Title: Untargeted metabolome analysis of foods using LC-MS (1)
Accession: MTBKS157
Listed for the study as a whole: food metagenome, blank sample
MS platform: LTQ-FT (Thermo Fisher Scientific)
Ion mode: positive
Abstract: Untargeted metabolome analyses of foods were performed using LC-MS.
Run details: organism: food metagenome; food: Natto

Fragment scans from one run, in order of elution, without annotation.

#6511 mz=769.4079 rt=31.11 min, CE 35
strong (>30%): 557.3599 558.3439

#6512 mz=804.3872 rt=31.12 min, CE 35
strong (>30%): 561.2545
medium (5-30%): 244.1734 462.2578 516.2292 533.3563 543.3018 544.3111 558.3071 658.5225 786.4036 787.3588
weak (<5%): 315.1460

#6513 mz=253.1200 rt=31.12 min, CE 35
strong (>30%): 166.0125 207.0539 235.1148

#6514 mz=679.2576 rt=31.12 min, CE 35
strong (>30%): 415.2292 433.1894 661.3755
medium (5-30%): 247.1347 314.1835 332.1582 348.2858 389.3068 397.1939 398.1648 414.0593 432.3106 460.3697 463.3109 512.2262 530.2366 532.3373 548.2430 635.2985 643.2016 660.5699
weak (<5%): 371.2000 445.1219 459.3820

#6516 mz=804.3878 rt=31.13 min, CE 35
strong (>30%): 561.2736
medium (5-30%): 244.1933 372.1655 462.3336 516.2895 533.3389 543.2313 544.2729 558.2314 786.4624 787.5063
weak (<5%): 315.0884 433.0887 633.4507 658.3538

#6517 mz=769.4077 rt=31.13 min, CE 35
strong (>30%): 557.3830 558.3231

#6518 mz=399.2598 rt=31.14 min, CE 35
strong (>30%): 175.0707 230.1086 353.0104 381.0529 382.3049 383.4099 389.7787 390.4634 391.2090
medium (5-30%): 157.9687 201.1444 224.2321 227.1111 280.2183 285.2885 312.0389 313.2218 349.3323 364.7441 376.0623
weak (<5%): 207.9497 267.0997 268.0754

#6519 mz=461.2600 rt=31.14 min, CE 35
strong (>30%): 227.1232 442.3947 443.2849
medium (5-30%): 199.0410 217.1109 235.0080 242.1193 324.0592 341.1700 342.2381 425.3412 451.9242
weak (<5%): 260.0762 296.3246

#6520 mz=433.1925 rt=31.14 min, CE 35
strong (>30%): 397.2144 415.2180
medium (5-30%): 247.1616 302.2041 368.9577 396.3938 414.3736
weak (<5%): 341.2943 424.2477

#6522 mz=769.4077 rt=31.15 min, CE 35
strong (>30%): 557.3585 558.4326

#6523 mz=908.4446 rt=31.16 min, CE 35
strong (>30%): 437.2838
medium (5-30%): 419.4167 536.3602 803.5738 872.5035 890.0090 890.6104 891.5692
weak (<5%): 765.4828

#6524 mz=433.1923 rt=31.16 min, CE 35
strong (>30%): 397.1343 415.2288
medium (5-30%): 247.1438 302.1176 369.2544 414.3147
weak (<5%): 341.3344

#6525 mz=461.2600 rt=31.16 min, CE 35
strong (>30%): 227.0616 443.3035
medium (5-30%): 199.1093 217.0899 235.0602 260.2501 296.1710 341.1267 342.2826 442.4279 452.0270
weak (<5%): 242.1299

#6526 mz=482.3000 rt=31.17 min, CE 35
strong (>30%): 270.1386 284.1245 317.1796 447.1739 464.2714 465.2016
medium (5-30%): 230.2052 280.1291 296.1453 299.1303 300.1471 419.3507 436.3145 437.2930 472.9901
weak (<5%): 269.0970 395.2164

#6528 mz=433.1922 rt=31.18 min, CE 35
strong (>30%): 397.1837 415.2421
medium (5-30%): 247.0683 302.0855 369.1866 396.3571 414.3295

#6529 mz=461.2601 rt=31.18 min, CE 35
strong (>30%): 442.2524 443.2674
medium (5-30%): 199.1508 217.1026 227.0810 235.1099 296.2794 341.1299 342.2477 425.2319
weak (<5%): 242.1256

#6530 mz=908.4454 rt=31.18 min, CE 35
strong (>30%): 437.2362 890.4919
medium (5-30%): 419.2795 803.4537 872.5695 889.6492
weak (<5%): 536.3553

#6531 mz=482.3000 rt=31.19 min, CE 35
strong (>30%): 270.1610 284.1476 317.1683 447.2472 464.1247 465.2473
medium (5-30%): 296.1309 299.1390 300.1884 419.2882 429.1183 437.3206 446.4925 472.9189
weak (<5%): 418.2952 433.2963 436.5287

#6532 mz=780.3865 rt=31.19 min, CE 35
strong (>30%): 437.2725 438.3138
medium (5-30%): 419.2636 675.3608 744.4017 762.4088 763.3821
weak (<5%): 243.1646 676.3633 745.4367

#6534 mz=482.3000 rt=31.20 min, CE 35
strong (>30%): 270.1815 284.1495 317.0971 447.2431 465.2927
medium (5-30%): 296.0072 446.2387 464.3763
weak (<5%): 299.1284 300.0605 419.2238

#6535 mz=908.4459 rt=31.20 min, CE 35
strong (>30%): 437.3606 890.4013
medium (5-30%): 536.3201 803.4151
weak (<5%): 419.3365 872.5152 891.5299

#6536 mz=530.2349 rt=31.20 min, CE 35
strong (>30%): 230.1677
medium (5-30%): 213.1513 253.1807 301.2361 399.3712 400.3348 417.3906 511.5395 512.4539 513.2611 520.7384

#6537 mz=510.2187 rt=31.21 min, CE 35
strong (>30%): 310.1020 405.1341 492.2014
medium (5-30%): 292.2317 348.0519 500.5419
weak (<5%): 205.0729 501.3561

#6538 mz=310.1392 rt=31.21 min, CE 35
strong (>30%): 166.0197
medium (5-30%): 120.0537 292.1389 301.2510
weak (<5%): 144.9279 265.1379

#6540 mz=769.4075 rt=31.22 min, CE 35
strong (>30%): 557.3370

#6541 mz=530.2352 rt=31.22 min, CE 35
strong (>30%): 230.0983
medium (5-30%): 301.1035 400.3008 417.3637 512.4197 513.3040 520.6413
weak (<5%): 213.1850 511.4414

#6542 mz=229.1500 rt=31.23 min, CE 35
strong (>30%): 115.9267
medium (5-30%): 69.9675 183.0255 211.1339
weak (<5%): 86.0140

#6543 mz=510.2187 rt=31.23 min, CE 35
strong (>30%): 310.2075 492.2540
medium (5-30%): 292.1458 348.1423 405.1416
weak (<5%): 474.3444 501.4692

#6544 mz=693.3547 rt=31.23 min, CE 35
strong (>30%): 350.2630
medium (5-30%): 449.3539 657.4224 674.6187 675.4128 683.6696
weak (<5%): 676.6147

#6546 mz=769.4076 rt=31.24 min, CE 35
strong (>30%): 557.3202
